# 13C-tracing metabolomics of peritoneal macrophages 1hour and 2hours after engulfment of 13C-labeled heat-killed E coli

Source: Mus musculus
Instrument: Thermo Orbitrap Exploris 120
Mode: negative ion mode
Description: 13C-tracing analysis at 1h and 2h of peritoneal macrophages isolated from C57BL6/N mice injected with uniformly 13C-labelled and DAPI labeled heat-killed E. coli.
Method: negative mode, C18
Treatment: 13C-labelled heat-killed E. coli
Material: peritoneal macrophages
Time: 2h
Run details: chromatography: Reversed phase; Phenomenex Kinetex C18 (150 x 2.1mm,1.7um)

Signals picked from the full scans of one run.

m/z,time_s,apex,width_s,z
331.284,211,1.4e5,5,-
172.843,211,1.0e5,4,-
365.236,211,7.7e4,3,-
337.311,211,2.2e5,3,-
156.866,211,1.4e5,14,-
684.957,211,1.4e5,5,-
815.494,211,8.3e4,3,-
580.359,211,7.4e4,2,-
313.165,211,7.2e4,2,-
705.581,211,1.0e5,7,-
351.087,211,9.5e4,3,-
714.428,211,9.2e4,4,-
339.231,211,8.0e4,7,-
411.170,211,6.8e4,2,-
821.649,212,4.1e5,16,1
389.293,212,2.5e5,6,-
649.519,212,2.1e5,8,-
822.557,212,1.8e5,1,-
819.532,212,1.3e5,19,-
547.235,212,9.5e4,5,-
725.497,212,9.3e4,4,-
395.239,212,9.2e4,3,-
397.235,212,8.9e4,3,-
187.098,212,8.8e4,5,-
868.607,212,7.9e4,2,-
833.506,212,7.5e4,3,-
199.007,212,7.5e4,4,-
655.455,212,6.1e5,47,1
365.280,212,5.0e5,20,-
756.530,212,4.2e5,32,-
509.386,212,3.9e5,4,-
75.284,212,3.2e5,31,-
659.379,212,2.8e5,48,-
389.324,212,2.7e5,14,-
307.195,212,1.7e5,5,-
127.341,212,1.6e5,11,-
178.067,212,1.4e5,2,-
753.589,212,1.3e5,6,-
885.550,212,1.3e5,6,-
840.575,212,1.2e5,9,-
685.460,212,1.1e5,4,-
521.219,212,1.1e5,7,-
75.395,212,1.1e5,27,-
761.516,212,1.1e5,6,-
493.188,212,9.0e4,6,-
513.303,212,8.6e4,3,-
734.436,212,8.3e4,2,-
725.532,212,8.3e4,3,-
680.472,212,7.3e4,3,-
769.535,212,5.1e5,48,-
367.246,212,2.2e5,11,-
648.308,212,2.0e5,24,-
447.236,212,1.9e5,10,-
389.296,212,1.7e5,4,-
351.231,212,1.2e5,24,-
538.396,212,1.1e5,13,-
277.058,212,7.9e4,3,-
785.670,212,7.8e4,2,-
149.995,212,7.3e4,2,-
525.374,212,3.9e5,34,-
828.568,212,2.5e5,21,-
573.322,212,1.4e5,5,-
793.580,212,1.2e5,22,-
804.549,212,1.0e5,8,-
145.965,212,8.0e4,2,-
650.521,212,7.7e4,5,-
572.328,213,4.8e5,47,-
509.383,213,3.7e5,4,-
792.532,213,2.6e5,8,-
823.645,213,2.2e5,21,-
803.556,213,2.1e5,22,-
687.579,213,1.6e5,16,-
845.631,213,9.1e4,2,-
82.972,213,8.9e4,2,-
752.589,213,3.7e5,24,-
713.426,213,1.9e5,5,-
818.549,213,1.6e5,5,1
439.301,213,1.5e5,15,-
618.484,213,1.0e5,4,-
671.448,213,1.0e5,6,2
75.506,213,1.0e5,35,-
516.956,213,9.6e4,3,-
683.594,213,8.5e4,2,-
365.237,213,8.0e4,2,-
681.544,213,2.4e5,9,-
381.240,213,1.5e5,24,-
715.423,213,1.1e5,7,-
147.019,213,9.0e4,6,-
794.527,213,7.3e4,2,-
160.937,214,2.2e5,9,-
798.557,214,1.8e5,13,-
767.521,214,1.3e5,9,-
539.390,214,1.3e5,6,-
611.329,214,1.0e5,5,-
365.250,214,4.3e5,12,-
757.524,214,3.7e5,24,-
365.284,214,1.8e5,4,-
822.558,214,1.3e5,2,-
898.491,214,9.7e4,3,-
134.898,214,2.6e5,3,-
